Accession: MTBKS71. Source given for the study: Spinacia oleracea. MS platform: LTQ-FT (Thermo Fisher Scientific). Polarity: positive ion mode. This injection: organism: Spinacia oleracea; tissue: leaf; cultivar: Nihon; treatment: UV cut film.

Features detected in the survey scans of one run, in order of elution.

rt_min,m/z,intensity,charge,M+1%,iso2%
48.83,691.054,1.1e4,-,-,-
48.83,614.272,1.0e4,-,-,-
48.83,1105.660,8.4e3,-,-,-
48.86,236.184,2.0e4,-,-,-
48.86,614.285,1.4e4,-,-,-
48.86,691.068,1.3e4,-,-,-
48.86,789.791,1.2e4,-,-,-
48.86,552.857,1.0e4,-,-,-
48.95,236.184,1.9e4,-,-,-
49.06,308.001,2.3e4,-,-,-
49.09,614.318,1.4e4,-,-,-
49.09,552.887,1.1e4,-,-,-
49.09,789.837,1.1e4,-,-,-
49.09,502.624,8.1e3,-,-,-
49.12,691.105,1.5e4,-,-,-
49.12,691.116,8.3e3,-,-,-
49.15,522.357,1.6e4,1,33,-
49.15,541.282,1.6e4,-,-,-
49.15,614.305,1.4e4,-,-,-
49.18,236.184,1.8e4,-,-,-
49.18,789.828,1.2e4,-,-,-
49.18,567.442,9.8e3,1,40,-
49.18,394.923,9.6e3,-,-,-
49.18,1105.748,9.3e3,-,-,-
49.18,1382.164,8.2e3,-,-,-
49.21,1105.730,8.1e3,-,-,-
49.25,309.998,2.0e4,-,-,-
49.25,409.274,8.9e3,-,-,-
49.31,691.055,1.0e4,-,-,-
49.34,324.290,9.2e3,-,-,-
49.38,551.353,8.9e3,-,-,-
49.41,691.084,1.6e4,-,-,-
49.41,394.911,9.7e3,-,-,-
49.41,502.612,9.5e3,-,-,-
49.44,614.299,1.6e4,-,-,-
49.44,552.870,1.5e4,-,-,-
49.44,789.808,1.2e4,-,-,-
49.44,425.287,9.6e3,-,-,-
49.44,460.727,8.8e3,-,-,-
49.47,921.442,8.6e3,-,-,-
49.53,1105.716,1.0e4,-,-,-
49.53,1382.127,9.6e3,-,-,-
49.57,308.001,2.1e4,-,-,-
49.57,1066.239,1.1e4,3,303,-
49.63,789.782,9.5e3,-,-,-
49.63,1382.090,8.2e3,-,-,-
49.66,308.001,2.4e4,-,-,-
49.66,309.998,2.4e4,-,-,-
49.66,691.070,1.5e4,-,-,-
49.66,614.290,1.4e4,-,-,-
49.66,617.421,1.3e4,1,55,-
49.66,789.794,1.2e4,-,-,-
49.66,552.863,1.2e4,-,-,-
49.66,394.905,9.8e3,-,-,-
49.66,425.282,9.1e3,-,-,-
49.66,921.424,9.0e3,-,-,-
49.66,502.605,8.4e3,-,-,-
49.69,633.417,9.3e3,-,-,-
49.73,615.406,2.8e4,1,46,-
49.73,463.132,1.5e4,-,-,-
49.73,552.872,1.2e4,-,-,-
49.79,599.411,2.3e4,-,-,-
49.79,614.280,9.6e3,-,-,-
49.79,552.855,8.9e3,-,-,-
49.85,552.881,1.1e4,-,-,-
49.85,1382.147,8.2e3,-,-,-
49.89,691.098,1.5e4,-,-,-
49.89,541.282,1.3e4,-,-,-
49.89,600.414,1.2e4,-,-,-
49.89,1218.781,9.7e3,-,-,-
49.89,425.297,8.9e3,-,-,-
49.95,309.998,2.2e4,-,-,-
49.95,614.310,1.5e4,-,-,-
49.95,789.820,1.2e4,-,-,-
49.95,394.914,1.0e4,-,-,-
49.98,394.919,9.7e3,-,-,-
49.98,460.737,8.1e3,-,-,-
50.01,839.499,1.2e4,1,50,-
50.01,614.318,1.2e4,-,-,-
50.01,552.888,1.0e4,-,-,-
50.01,502.626,8.3e3,-,-,-
50.04,691.120,1.3e4,-,-,-
50.08,350.117,1.8e4,-,-,-
50.18,649.560,9.2e3,1,34,-
50.21,856.527,1.2e4,-,-,-
50.21,583.416,1.2e4,1,46,-
50.21,872.772,9.8e3,-,-,-
50.28,236.184,2.1e4,-,-,-
50.28,541.282,1.3e4,-,-,-
50.31,308.001,2.7e4,-,-,-
50.34,614.288,1.2e4,-,-,-
50.40,309.998,2.6e4,-,-,-
50.40,691.055,1.4e4,-,-,-
50.40,614.273,1.2e4,-,-,-
50.40,552.848,1.0e4,-,-,-
50.40,394.898,9.0e3,-,-,-
50.40,502.591,8.4e3,-,-,-
50.47,350.117,1.4e4,1,29,-
50.47,552.838,8.4e3,-,-,-
50.49,666.605,1.1e4,-,-,-
50.49,740.525,1.0e4,-,-,-
50.49,919.719,8.6e3,1,73,-
50.52,881.762,2.0e4,-,-,-
50.52,614.328,2.0e4,-,-,-
50.52,1490.041,1.7e4,1,116,73
50.52,311.995,1.3e4,-,-,-
50.52,855.747,1.2e4,1,67,32
50.52,1464.026,1.2e4,-,-,-
50.52,1142.661,1.1e4,-,-,-
50.52,885.795,1.0e4,-,-,-
50.52,607.267,1.0e4,-,-,-
50.52,378.030,9.6e3,-,-,-
50.52,1201.772,8.1e3,-,-,-
50.55,872.772,2.3e4,1,58,17
50.55,1083.690,2.0e4,1,69,27
50.55,552.868,1.4e4,-,-,-
50.55,789.814,1.2e4,-,-,-
50.55,618.430,1.2e4,-,-,-
50.55,601.427,1.1e4,1,48,-
50.55,394.910,1.1e4,-,-,-
50.55,188.019,8.5e3,-,-,-
50.58,716.231,1.1e4,1,49,44
50.58,425.283,9.5e3,-,-,-
50.58,617.421,9.3e3,-,-,-
50.60,1141.661,3.0e4,-,-,-
50.60,691.079,1.8e4,-,-,-
50.60,614.294,1.8e4,-,-,-
50.60,789.800,1.5e4,-,-,-
50.60,552.862,1.4e4,-,-,-
50.60,1105.704,1.2e4,-,-,-
50.60,502.607,1.1e4,-,-,-
50.60,394.906,1.1e4,-,-,-
50.60,921.429,1.0e4,-,-,-
50.60,460.724,9.6e3,-,-,-
50.60,616.409,9.2e3,-,-,-
50.63,702.215,2.7e4,1,49,30
50.70,667.178,1.0e4,-,-,-
50.79,794.580,2.4e4,1,43,-
50.79,615.500,1.6e4,1,50,-
50.79,691.089,1.6e4,-,-,-
50.79,552.878,1.2e4,-,-,-
50.79,460.732,9.1e3,-,-,-
50.82,308.001,3.0e4,-,-,-
50.82,425.291,8.4e3,-,-,-
50.85,614.303,1.4e4,-,-,-
50.85,502.613,1.0e4,-,-,-
50.85,921.445,9.9e3,-,-,-
50.85,1105.724,8.1e3,-,-,-
50.88,541.282,1.1e4,-,-,-
50.94,540.948,2.0e4,3,54,-
50.94,789.815,1.2e4,-,-,-
50.97,394.918,8.3e3,-,-,-
51.00,381.036,8.8e3,-,-,-
51.04,789.827,1.3e4,-,-,-
51.06,309.998,2.7e4,-,-,-
51.06,618.430,1.4e4,-,-,-
51.06,1200.770,8.8e3,-,-,-
51.06,1382.179,8.1e3,-,-,-
51.09,601.427,2.2e4,1,41,-
51.09,691.101,1.7e4,-,-,-
51.09,617.422,1.6e4,-,-,-
51.09,394.923,1.0e4,-,-,-
51.09,1105.744,9.0e3,-,-,-
51.09,1382.157,8.7e3,-,-,-
51.09,368.594,8.4e3,-,-,-
51.12,303.646,1.2e4,-,-,-
51.12,202.435,1.1e4,-,-,-
51.20,614.281,9.1e3,-,-,-
51.20,610.302,8.2e3,-,-,-
51.23,552.862,1.4e4,-,-,-
51.23,789.801,1.3e4,-,-,-
51.23,350.118,1.2e4,-,-,-
51.26,1213.582,2.0e4,1,76,-
51.26,1216.573,1.3e4,-,-,-
51.26,460.726,9.6e3,-,-,-
51.26,425.284,9.5e3,-,-,-
51.28,552.868,1.2e4,-,-,-
51.28,841.468,1.1e4,1,59,19
51.28,502.607,1.0e4,-,-,-
51.28,732.564,9.8e3,1,59,-
51.28,394.910,9.5e3,-,-,-
51.28,655.278,9.3e3,-,-,-
51.31,202.434,2.7e4,3,34,-
51.31,691.069,1.7e4,-,-,-
51.31,1102.642,9.9e3,2,84,-
51.31,502.601,8.6e3,-,-,-
51.31,425.280,8.5e3,-,-,-
51.34,1215.568,1.5e4,-,-,-
51.34,303.650,1.2e4,2,41,-
51.34,1105.708,9.9e3,-,-,-
51.34,607.310,8.7e3,1,35,-
51.36,309.998,2.7e4,-,-,-
51.36,879.729,2.2e4,-,-,-
51.36,691.113,1.7e4,-,-,-
51.36,614.323,1.7e4,-,-,-
51.36,552.892,1.4e4,-,-,-
51.36,394.927,1.1e4,-,-,-
51.36,460.748,8.9e3,-,-,-
51.39,1194.733,1.0e4,1,41,-
51.39,1192.016,8.3e3,1,97,46
